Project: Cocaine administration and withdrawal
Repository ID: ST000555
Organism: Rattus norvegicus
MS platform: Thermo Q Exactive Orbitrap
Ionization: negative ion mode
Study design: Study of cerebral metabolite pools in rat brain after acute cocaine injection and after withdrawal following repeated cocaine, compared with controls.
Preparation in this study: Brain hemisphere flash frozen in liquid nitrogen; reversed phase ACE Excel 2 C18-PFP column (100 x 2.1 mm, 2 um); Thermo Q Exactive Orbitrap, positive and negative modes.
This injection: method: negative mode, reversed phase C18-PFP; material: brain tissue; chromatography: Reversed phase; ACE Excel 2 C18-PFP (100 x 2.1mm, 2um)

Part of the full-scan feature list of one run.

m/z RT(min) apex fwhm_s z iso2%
414.1 2.73 1.6e6 2 1 4
828.8 2.73 2.8e5 2 1 13
828.2 2.73 7.7e4 2 - -
355.2 2.73 5.3e4 3 1 4
187.0 2.74 1.3e5 2 1 8
378.1 2.75 6.7e4 2 1 -
400.2 2.76 2.5e5 2 1 5
739.1 2.83 5.7e4 2 1 5
396.9 2.88 6.9e5 2 1 -
398.9 2.88 4.8e5 2 1 16
419.1 2.88 9.2e4 2 1 -
620.1 2.88 7.0e4 2 1 -
823.0 2.88 5.4e4 2 1 24
198.0 2.89 4.6e6 2 1 -
200.0 2.89 1.5e6 2 1 1
471.1 2.89 3.4e5 2 1 10
821.0 2.89 7.3e4 2 1 -
181.1 2.89 5.9e4 2 1 -
818.9 2.89 5.6e4 2 1 -
319.1 2.89 4.9e4 2 1 -
396.2 2.89 1.0e5 3 - -
736.0 2.91 5.6e4 2 1 -
537.1 2.92 8.5e4 3 1 -
898.1 2.92 7.0e4 2 1 -
360.1 2.92 6.2e5 4 1 -
245.1 2.92 2.3e5 2 1 3
722.9 2.92 2.2e5 4 1 22
722.0 2.92 1.0e5 4 - -
605.9 2.92 9.2e4 2 1 -
720.9 2.93 3.1e5 4 1 -
362.1 2.93 2.1e5 4 1 4
783.4 2.93 6.4e4 3 1 20
743.2 2.94 5.0e4 4 1 -
736.0 2.98 7.0e4 2 1 -
255.1 2.99 7.3e5 2 1 2
750.9 2.99 2.5e5 2 1 20
375.2 2.99 6.5e4 2 1 -
705.0 3.00 5.6e4 2 1 -
750.3 3.00 5.6e4 3 - -
528.3 3.01 9.1e4 2 1 7
726.1 3.01 5.5e4 2 1 12
350.1 3.02 9.4e4 2 1 -
265.1 3.06 7.1e5 2 1 6
530.9 3.06 1.8e5 2 1 12
293.1 3.09 1.7e5 2 1 7
242.0 3.12 9.8e5 2 1 -
244.0 3.12 8.7e5 2 1 1
486.8 3.12 2.3e5 2 1 -
484.8 3.12 1.4e5 2 - -
488.7 3.12 1.3e5 2 1 -
226.1 3.12 1.2e5 2 1 -
486.1 3.12 7.5e4 2 - -
509.0 3.12 7.4e4 2 1 -
528.3 3.14 1.9e5 2 1 8
337.1 3.27 2.6e5 2 1 3
675.1 3.27 8.9e4 2 1 18
935.2 3.38 1.1e5 3 1 7
895.2 3.46 2.5e5 2 1 2
952.1 3.46 1.5e5 2 1 3
723.1 3.52 8.6e4 3 - -
723.7 3.53 6.6e4 3 - -
964.5 3.53 5.4e4 3 1 -
774.1 3.54 6.4e4 2 1 -
748.0 3.59 8.1e4 2 1 -
451.4 3.60 1.3e5 2 1 5
513.1 3.60 7.2e4 2 1 12
915.8 3.68 4.9e4 4 1 7
869.5 3.80 6.2e4 3 1 24
615.4 3.81 6.4e4 3 - -
614.9 3.82 5.7e4 3 - -
457.2 3.83 1.1e5 2 1 9
987.8 3.86 4.9e4 3 1 9
796.1 3.91 8.7e4 2 - -
597.0 3.92 1.3e5 2 1 -
980.8 3.96 7.5e4 3 1 -
158.2 4.06 2.5e6 2 1 1
157.3 4.06 4.2e5 2 - -
355.2 4.07 7.1e4 2 1 -
156.3 4.07 7.0e4 3 - -
487.3 4.11 9.6e5 2 1 5
243.3 4.11 3.2e5 2 1 -
509.3 4.11 1.3e5 3 1 8
975.4 4.11 1.2e5 2 1 16
997.4 4.11 6.6e4 2 1 29
444.3 4.12 5.3e4 2 1 -
283.2 4.12 1.5e5 2 1 4
444.3 4.17 1.4e5 2 1 -
791.3 4.18 5.4e4 2 1 6
446.3 4.22 5.8e4 2 1 8
285.2 4.39 4.0e5 2 1 3
142.2 4.39 5.0e4 2 - -
444.3 4.45 7.3e4 3 1 -
471.3 4.45 4.9e4 2 1 -
309.2 4.46 5.4e4 2 1 -
471.3 4.51 9.5e4 2 1 7
333.2 4.53 2.6e5 2 1 3
157.1 4.60 5.9e4 2 - -
335.2 4.61 7.2e4 2 1 14
239.1 4.62 8.3e4 2 1 -
293.2 4.65 5.1e5 2 1 3
